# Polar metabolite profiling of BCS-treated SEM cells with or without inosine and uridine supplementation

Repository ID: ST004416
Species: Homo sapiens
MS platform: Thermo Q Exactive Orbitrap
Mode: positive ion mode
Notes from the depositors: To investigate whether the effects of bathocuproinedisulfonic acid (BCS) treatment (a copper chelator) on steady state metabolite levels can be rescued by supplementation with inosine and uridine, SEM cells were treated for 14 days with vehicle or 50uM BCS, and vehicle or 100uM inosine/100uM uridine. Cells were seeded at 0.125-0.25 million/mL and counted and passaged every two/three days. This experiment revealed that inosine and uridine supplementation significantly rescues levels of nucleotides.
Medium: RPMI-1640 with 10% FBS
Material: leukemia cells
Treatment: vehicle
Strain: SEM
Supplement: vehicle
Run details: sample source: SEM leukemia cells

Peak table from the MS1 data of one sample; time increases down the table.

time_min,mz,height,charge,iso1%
5.06,337.329,1.2e5,-,-
5.06,294.115,1.1e5,-,-
5.06,108.060,1.1e5,-,-
5.06,770.564,8.6e4,-,-
5.07,127.073,7.2e5,-,-
5.07,159.092,2.0e5,-,-
5.07,150.065,1.4e5,-,-
5.07,132.081,1.2e5,-,-
5.07,139.048,9.5e4,-,-
5.07,170.060,8.6e4,-,-
5.07,128.107,7.6e4,-,-
5.07,84.620,6.3e4,-,-
5.09,88.076,9.6e5,-,-
5.09,204.134,2.8e5,-,-
5.09,156.067,2.8e5,-,-
5.09,107.065,2.5e5,-,-
5.09,156.079,2.3e5,-,-
5.09,214.090,1.6e5,-,-
5.09,156.020,1.4e5,-,-
5.09,230.175,1.3e5,-,-
5.09,173.056,1.1e5,-,-
5.09,768.586,1.0e5,-,-
5.09,204.142,8.8e4,-,-
5.09,150.009,8.7e4,-,-
5.09,163.148,8.5e4,-,-
5.09,121.084,7.7e4,-,-
5.09,347.097,7.5e4,-,-
5.09,835.602,7.3e4,-,-
5.11,206.100,5.9e5,-,-
5.11,794.603,1.4e5,-,-
5.11,813.682,1.2e5,-,-
5.11,166.053,1.1e5,-,-
5.11,72.050,1.1e5,-,-
5.11,294.154,1.1e5,-,-
5.11,748.576,9.2e4,-,-
5.11,448.232,8.1e4,-,-
5.11,370.331,7.7e4,-,-
5.11,176.128,7.4e4,-,-
5.11,105.056,6.4e4,-,-
5.13,790.621,3.1e5,-,-
5.13,156.125,1.2e5,-,-
5.13,198.104,1.2e5,-,-
5.13,259.020,1.1e5,-,-
5.13,719.576,8.9e4,-,-
5.13,336.311,6.5e4,-,-
5.13,146.081,5.6e4,-,-
5.15,204.087,6.8e5,-,-
5.15,422.337,1.8e5,-,-
5.15,270.315,1.8e5,-,-
5.15,312.114,1.6e5,-,-
5.15,150.052,1.2e5,-,-
5.15,210.124,1.2e5,-,-
5.15,215.131,1.1e5,-,-
5.15,235.081,1.1e5,-,-
5.15,333.299,9.1e4,-,-
5.15,348.994,8.3e4,-,-
5.15,231.170,7.7e4,-,-
5.17,157.170,1.9e5,-,-
5.17,362.156,1.0e5,-,-
5.17,248.093,7.9e4,-,-
5.17,239.066,7.7e4,-,-
5.17,512.415,7.5e4,-,-
5.19,113.023,1.3e5,-,-
5.19,447.346,8.1e4,-,-
5.19,271.095,6.9e4,-,-
5.21,203.139,9.0e5,-,-
5.21,309.226,2.8e5,-,-
5.21,71.939,2.4e5,-,-
5.21,84.508,1.3e5,-,-
5.21,838.627,1.2e5,-,-
5.21,118.090,1.0e5,-,-
5.21,186.222,1.0e5,-,-
5.21,140.082,1.0e5,-,-
5.21,290.240,9.6e4,-,-
5.21,125.090,9.6e4,-,-
5.21,424.362,9.5e4,-,-
5.21,396.199,8.2e4,-,-
5.21,87.399,7.9e4,-,-
5.21,224.101,7.1e4,-,-
5.21,283.038,6.7e4,-,-
5.23,384.295,1.4e5,-,-
5.23,797.622,1.2e5,1,71
5.23,461.207,1.1e5,-,-
5.23,748.615,1.1e5,-,-
5.23,326.253,8.8e4,-,-
5.23,164.143,8.4e4,-,-
5.25,319.065,1.1e5,-,-
5.25,251.046,1.1e5,-,-
5.25,274.274,6.7e4,-,-
5.25,126.101,6.4e4,-,-
5.27,413.784,1.2e5,-,-
5.27,719.576,8.3e4,-,-
5.27,87.623,8.0e4,-,-
5.27,277.199,7.6e4,-,-
5.29,400.254,2.1e5,-,-
5.29,202.180,1.1e5,-,-
5.29,815.464,1.1e5,-,-
5.29,398.010,1.0e5,-,-
5.29,242.211,7.0e4,-,-
5.29,816.642,6.7e4,-,-
5.31,364.989,6.0e5,1,22
5.31,221.113,5.1e5,-,-
5.31,237.196,3.6e5,-,-
5.31,168.011,3.0e5,-,-
5.31,414.028,1.6e5,-,-
5.31,380.984,1.2e5,-,-
5.31,548.504,1.1e5,-,-
5.31,186.124,8.5e4,-,-
5.31,98.071,8.4e4,-,-
5.31,132.107,8.3e4,-,-
5.31,184.006,8.1e4,-,-
5.31,155.107,6.7e4,-,-
5.32,134.081,2.6e5,-,-
5.32,314.146,1.2e5,-,-
5.32,775.602,1.1e5,-,-
5.32,414.233,1.1e5,-,-
5.32,498.027,9.8e4,-,-
5.32,380.336,9.6e4,-,-
5.32,163.112,9.6e4,-,-
5.32,161.092,7.7e4,-,-
5.32,350.002,7.1e4,-,-
5.34,144.138,2.3e5,-,-
5.34,160.060,1.4e5,-,-
5.34,130.154,8.7e4,-,-
5.36,158.117,2.0e5,-,-
5.36,418.006,1.1e5,-,-
5.36,217.082,8.2e4,-,-
5.36,130.164,8.0e4,-,-
5.36,367.268,7.7e4,-,-
5.36,300.055,6.9e4,-,-
5.36,837.616,6.2e4,-,-
5.38,129.102,6.6e5,-,-
5.38,141.066,3.4e5,-,-
5.38,123.080,1.0e5,-,-
5.38,250.109,9.3e4,-,-
5.38,168.065,9.1e4,-,-
5.40,305.102,1.8e5,-,-
5.40,468.389,1.1e5,-,-
5.40,126.055,9.6e4,-,-
5.40,120.061,9.2e4,-,-
5.40,153.042,7.2e4,-,-
5.40,310.310,6.7e4,-,-
5.42,288.088,1.6e5,-,-
5.42,290.058,9.9e4,-,-
5.44,306.098,6.0e5,-,-
5.44,159.076,2.8e5,-,-
5.44,232.081,2.7e5,-,-
5.44,390.119,1.0e5,-,-
5.44,217.118,9.5e4,-,-
5.44,128.107,8.3e4,-,-
5.44,348.994,7.6e4,-,-
5.44,124.039,6.6e4,-,-
5.46,148.097,7.0e5,-,-
5.46,368.425,1.2e5,-,-
5.46,84.508,1.0e5,-,-
5.46,74.024,6.9e4,-,-
5.46,709.491,6.3e4,-,-
5.46,99.055,6.3e4,-,-
5.48,84.044,5.8e5,-,-
5.48,396.094,1.1e5,-,-
5.48,382.134,9.5e4,-,-
5.48,203.055,9.0e4,-,-
5.48,117.102,7.1e4,-,-
5.48,403.232,6.6e4,-,-
5.48,146.081,5.6e4,-,-
5.50,516.037,8.7e5,1,24
5.50,138.076,4.7e5,-,-
5.50,166.071,1.5e5,-,-
5.50,291.252,9.4e4,-,-
5.50,267.195,6.4e4,-,-
5.52,130.086,4.4e5,-,-
5.52,119.081,2.2e5,-,-
5.52,155.154,2.0e5,-,-
5.52,119.085,1.6e5,-,-
5.52,102.058,1.3e5,-,-
5.52,242.175,9.0e4,-,-
5.52,337.329,8.2e4,-,-
5.54,230.066,1.0e5,-,-
5.54,512.415,8.9e4,-,-
5.54,370.279,6.3e4,-,-
5.54,176.092,6.2e4,-,-
5.54,415.097,6.1e4,-,-
5.56,121.069,5.8e5,1,15
5.56,233.065,1.8e5,-,-
5.56,146.154,1.0e5,-,-
5.56,172.170,9.2e4,-,-
5.56,381.170,8.3e4,-,-
5.58,72.044,3.3e5,-,-
5.58,74.060,2.1e5,-,-
5.58,130.061,1.7e5,-,-
5.58,164.055,1.4e5,-,-
5.58,179.064,1.1e5,-,-
5.58,302.067,6.8e4,-,-
5.59,102.058,2.0e5,-,-
5.59,211.180,1.1e5,-,-
5.59,461.206,1.0e5,-,-
5.59,448.232,8.1e4,-,-
5.59,161.092,7.6e4,-,-
5.59,393.290,7.5e4,-,-
5.59,168.069,6.4e4,-,-
